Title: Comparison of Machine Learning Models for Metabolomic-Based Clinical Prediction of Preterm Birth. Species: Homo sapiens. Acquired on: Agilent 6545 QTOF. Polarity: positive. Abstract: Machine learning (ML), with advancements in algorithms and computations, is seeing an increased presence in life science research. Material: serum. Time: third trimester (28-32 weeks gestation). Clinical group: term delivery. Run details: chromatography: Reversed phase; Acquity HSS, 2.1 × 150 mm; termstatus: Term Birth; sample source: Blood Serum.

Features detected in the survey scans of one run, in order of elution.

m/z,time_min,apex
247.166,9.07,2.1e3
239.161,9.07,1.9e3
321.166,9.07,1.0e3
359.218,9.07,2.4e3
578.361,9.07,1.3e3
224.142,9.09,1.6e3
435.210,9.09,1.3e3
476.796,9.09,1.2e3
121.088,9.09,1.7e3
122.096,9.10,2.3e3
514.393,9.10,3.0e3
198.185,9.10,1.7e3
279.192,9.11,2.4e3
454.783,9.11,1.6e3
409.181,9.11,1.4e3
219.137,9.11,1.3e3
269.078,9.11,9.8e2
520.350,9.11,2.1e3
451.803,9.12,2.6e3
274.179,9.12,4.7e3
454.281,9.12,3.7e3
190.159,9.13,6.6e3
335.218,9.13,1.5e3
307.223,9.14,2.9e3
516.304,9.14,1.6e3
301.165,9.14,1.3e3
266.638,9.14,1.1e3
494.322,9.15,4.2e3
430.292,9.15,1.3e3
556.349,9.15,1.2e3
278.638,9.16,5.6e3
432.268,9.16,3.7e3
303.192,9.16,2.6e3
337.161,9.16,1.1e3
406.242,9.17,1.4e3
335.158,9.17,3.0e3
423.233,9.18,3.2e3
429.790,9.18,2.9e3
104.106,9.18,9.4e2
425.249,9.18,1.5e3
327.212,9.18,1.2e3
564.304,9.20,6.1e3
290.638,9.20,3.5e3
495.189,9.21,2.6e3
470.367,9.21,2.4e3
512.215,9.21,2.2e3
797.521,9.21,1.5e3
332.278,9.22,2.7e3
191.179,9.22,2.5e3
427.267,9.22,1.8e3
590.890,9.22,1.5e3
593.367,9.22,1.4e3
534.335,9.22,1.1e3
483.224,9.22,1.0e3
445.277,9.22,4.0e3
462.304,9.22,1.8e3
507.830,9.22,1.1e3
249.145,9.22,1.0e3
135.116,9.22,1.0e3
242.117,9.23,3.0e3
293.207,9.23,2.9e3
235.166,9.23,2.5e3
510.307,9.23,1.1e3
319.187,9.23,1.1e3
407.777,9.23,2.5e3
410.255,9.24,4.0e3
466.281,9.24,3.1e3
463.803,9.24,2.6e3
488.294,9.24,2.0e3
485.816,9.24,1.5e3
593.869,9.24,9.4e2
73.064,9.25,1.1e3
444.268,9.26,4.0e3
289.236,9.26,2.2e3
145.122,9.26,1.9e3
568.876,9.26,1.8e3
422.255,9.27,4.5e3
777.495,9.27,3.8e3
441.790,9.27,3.4e3
419.777,9.27,2.8e3
821.521,9.27,1.6e3
452.275,9.27,9.6e2
772.539,9.27,1.7e3
227.200,9.28,5.8e3
469.312,9.28,4.8e3
400.242,9.28,4.0e3
397.764,9.28,2.0e3
388.744,9.28,1.4e3
244.226,9.28,1.0e3
186.185,9.28,6.3e3
728.513,9.28,2.6e3
748.539,9.28,1.7e3
265.178,9.28,1.3e3
512.323,9.28,1.0e3
310.200,9.29,5.8e3
684.487,9.29,3.3e3
378.229,9.29,2.8e3
640.461,9.30,4.1e3
388.242,9.30,3.6e3
753.495,9.30,3.1e3
